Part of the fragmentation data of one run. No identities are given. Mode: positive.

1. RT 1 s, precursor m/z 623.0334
>60%	540.006, 623.032
25-60%	393.973, 455.986, 475.994, 477.990, 558.014
5-25%	269.939, 287.949, 289.944, 291.941, 331.955, 351.962, 353.954, 395.966, 413.979, 415.973, 457.982, 541.004
<5%	309.950, 352.946, 559.022

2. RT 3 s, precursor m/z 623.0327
>60%	540.006, 623.034
25-60%	477.990, 558.013
5-25%	289.941, 329.962, 331.955, 351.958, 393.968, 395.964, 413.973, 415.973, 455.986, 457.985, 475.993, 478.987, 541.007
<5%	204.975, 290.928, 353.953, 373.960, 391.972

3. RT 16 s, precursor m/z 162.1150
>60%	102.096, 162.115
25-60%	103.044
5-25%	100.083, 103.098, 104.049, 115.062, 118.063, 130.067, 133.035
<5%	117.059, 131.009, 132.086, 144.144

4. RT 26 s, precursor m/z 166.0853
>60%	103.057, 120.085
5-25%	104.062, 121.087
<5%	107.055

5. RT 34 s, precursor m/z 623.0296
>60%	540.005, 623.031
25-60%	393.970, 477.991, 558.015
5-25%	204.977, 287.945, 289.945, 290.931, 311.945, 329.959, 331.955, 333.953, 351.961, 353.951, 413.977, 415.974, 455.983, 457.980, 475.995, 478.977, 541.011

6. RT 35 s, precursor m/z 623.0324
>60%	540.007, 623.034
25-60%	393.973, 475.993, 477.989, 558.014
5-25%	269.942, 287.949, 289.947, 292.918, 331.950, 333.951, 351.962, 352.950, 353.953, 413.974, 415.971, 455.983, 457.991, 478.989, 540.999, 559.010

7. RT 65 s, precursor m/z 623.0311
>60%	540.007, 623.033
25-60%	477.990, 558.017
5-25%	289.943, 290.929, 329.957, 331.956, 351.961, 393.969, 413.975, 415.973, 455.985, 457.983, 475.994, 478.981, 541.011
<5%	287.955, 311.948, 333.952, 395.960, 411.984

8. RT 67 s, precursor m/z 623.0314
>60%	540.006, 623.032
25-60%	477.990, 558.016
5-25%	289.943, 331.955, 351.962, 373.967, 391.978, 393.974, 413.976, 415.969, 455.987, 457.983, 475.995, 478.986, 541.004
<5%	309.958

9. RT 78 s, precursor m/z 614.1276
>60%	438.096
25-60%	318.048, 494.092, 614.133
5-25%	121.037, 143.031, 163.045, 254.065, 256.054, 276.060, 277.133, 317.975, 319.050, 331.010, 342.034, 342.061, 345.116, 437.964, 438.015, 439.053, 439.097, 440.081

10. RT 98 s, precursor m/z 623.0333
>60%	540.005, 623.033
25-60%	393.970, 455.989, 477.991, 558.017
5-25%	269.942, 289.945, 291.943, 331.955, 351.961, 353.953, 373.962, 413.973, 415.975, 457.980, 475.937, 475.994, 478.986, 541.007
<5%	349.963, 395.968

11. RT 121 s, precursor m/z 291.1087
>60%	137.048, 275.080, 291.106
25-60%	261.099, 276.082
5-25%	95.027, 138.055, 174.095, 181.047, 202.086, 213.078, 217.077, 229.068, 230.082, 231.059, 232.064, 245.106, 247.047, 247.087, 257.105, 261.067, 262.070

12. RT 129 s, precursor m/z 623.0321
>60%	540.005, 623.034
25-60%	393.973, 477.987, 558.018
5-25%	269.937, 287.944, 289.939, 290.929, 291.944, 329.956, 331.954, 333.953, 351.957, 352.944, 353.958, 413.973, 415.976, 455.986, 457.987, 475.992, 541.011

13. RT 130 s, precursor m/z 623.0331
>60%	540.005, 623.030
25-60%	475.992, 477.990, 558.017
5-25%	269.939, 289.944, 291.946, 331.957, 333.947, 351.959, 353.950, 393.971, 413.977, 415.971, 455.987, 457.984, 478.987, 541.009
<5%	373.960, 395.966, 559.018

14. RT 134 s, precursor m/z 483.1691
>60%	307.139
5-25%	259.070, 259.122, 290.140, 291.129, 308.126, 483.174
<5%	223.073, 275.108, 277.087, 282.026, 309.142

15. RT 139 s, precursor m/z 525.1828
>60%	303.143, 349.151
5-25%	264.019, 288.083, 304.151, 325.998, 331.153, 347.173, 348.178, 349.074, 350.153, 351.155
<5%	131.034, 199.086, 218.059, 241.081, 288.168, 333.117, 350.080

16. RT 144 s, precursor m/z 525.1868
>60%	347.166, 349.148
25-60%	303.145
5-25%	124.033, 187.088, 196.093, 289.135, 290.128, 293.148, 303.112, 304.133, 315.150, 316.105, 326.000, 331.149, 332.142, 335.137, 347.075, 348.174, 349.087, 350.140, 499.166

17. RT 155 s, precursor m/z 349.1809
>60%	349.183
25-60%	303.142
5-25%	173.056, 185.072, 256.094, 259.120, 270.088, 271.122, 274.105, 287.051, 287.106, 288.125, 289.108, 301.143, 304.151, 317.132, 331.051, 331.105, 333.098, 333.125, 334.111, 347.178

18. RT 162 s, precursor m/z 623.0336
>60%	540.006, 623.031
25-60%	475.990, 477.985, 558.016
5-25%	289.943, 331.954, 351.955, 373.961, 393.969, 413.977, 415.972, 455.987, 457.982, 478.975, 541.010
<5%	269.942, 287.945, 291.941, 333.950, 391.973, 559.024

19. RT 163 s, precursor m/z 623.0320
>60%	540.006, 623.031
25-60%	477.988, 558.015
5-25%	125.995, 289.943, 291.942, 329.958, 331.955, 351.959, 373.968, 393.970, 413.979, 415.972, 455.986, 457.987, 475.993, 539.898, 541.015
<5%	290.932, 395.964, 416.954

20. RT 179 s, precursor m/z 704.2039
>60%	275.115
5-25%	101.080, 144.099, 185.096, 215.145, 223.055, 243.093, 244.084, 255.064, 260.094, 267.138, 276.109, 285.145, 290.137, 355.072, 365.106, 370.155, 525.281, 602.044, 643.935
<5%	193.088, 278.106

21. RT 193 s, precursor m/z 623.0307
>60%	540.004, 623.032
25-60%	477.990, 558.020
5-25%	289.944, 291.940, 331.955, 351.961, 373.965, 393.969, 413.982, 415.972, 455.983, 457.980, 475.993, 478.978, 541.009
<5%	269.937, 287.948, 329.956, 333.949, 352.944

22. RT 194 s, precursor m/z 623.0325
>60%	540.007, 623.033
25-60%	475.991, 477.990, 558.015
5-25%	125.993, 287.947, 289.944, 329.958, 331.955, 351.960, 393.969, 413.975, 415.972, 455.985, 457.991, 478.982, 541.010
<5%	269.938, 352.948, 395.963, 559.022

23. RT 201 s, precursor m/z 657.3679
>60%	657.360
5-25%	109.032, 129.110, 148.006, 171.154, 173.137, 209.134, 225.081, 227.105, 270.123, 279.128, 291.073, 340.187, 367.089, 378.180, 502.579, 595.123, 618.229

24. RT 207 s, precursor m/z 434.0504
>60%	204.035, 271.058
25-60%	240.006
5-25%	113.024, 158.980, 160.981, 162.024, 181.038, 205.037, 206.032, 242.006, 255.149, 258.024, 260.015, 272.068, 283.061
<5%	117.073, 167.083, 241.005, 251.078, 259.024, 262.011

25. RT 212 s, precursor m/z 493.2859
>60%	331.081
25-60%	265.091
5-25%	155.124, 263.120, 315.055, 332.084
<5%	120.064, 229.201, 251.077, 431.187

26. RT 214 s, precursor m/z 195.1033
>60%	139.044, 154.065
5-25%	96.020, 103.053, 107.053, 111.046, 112.055, 115.065, 120.060, 135.048, 136.053
<5%	122.055, 131.058, 155.074, 176.108

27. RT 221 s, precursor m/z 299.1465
>60%	241.098
25-60%	213.103, 226.074, 240.093
5-25%	197.068, 198.082, 199.059, 212.096, 225.069, 227.077, 227.112, 229.102, 237.104, 239.083, 242.100, 245.092, 255.085, 255.115, 263.112, 271.111, 283.110, 299.149

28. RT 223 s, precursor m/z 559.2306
>60%	392.206, 559.238
25-60%	322.167, 336.144, 393.212
5-25%	120.087, 134.060, 136.082, 148.080, 203.095, 259.157, 335.135, 335.154, 336.107, 337.117, 337.155, 378.182, 392.109, 393.131, 394.210, 406.220, 503.170

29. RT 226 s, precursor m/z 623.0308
>60%	540.005, 623.032
25-60%	477.987, 558.019
5-25%	269.936, 287.949, 290.928, 329.962, 331.953, 333.944, 351.963, 353.960, 393.970, 413.973, 415.968, 455.988, 457.988, 475.994, 478.993, 541.007
<5%	289.937, 291.944

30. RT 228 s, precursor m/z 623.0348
>60%	540.007, 623.034
25-60%	475.994, 477.989, 558.015
5-25%	245.941, 269.933, 287.948, 289.943, 329.958, 331.954, 351.962, 373.967, 393.970, 413.977, 415.969, 455.986, 457.989, 541.007
<5%	352.946, 353.952, 559.017

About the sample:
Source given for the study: animalia
MS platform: maXis
Preparation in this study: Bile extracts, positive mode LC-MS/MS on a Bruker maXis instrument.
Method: positive mode LC-MS/MS, maXis
Material: bile
Title: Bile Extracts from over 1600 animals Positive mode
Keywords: Bile Acids, Animals, Bile Salts
MassIVE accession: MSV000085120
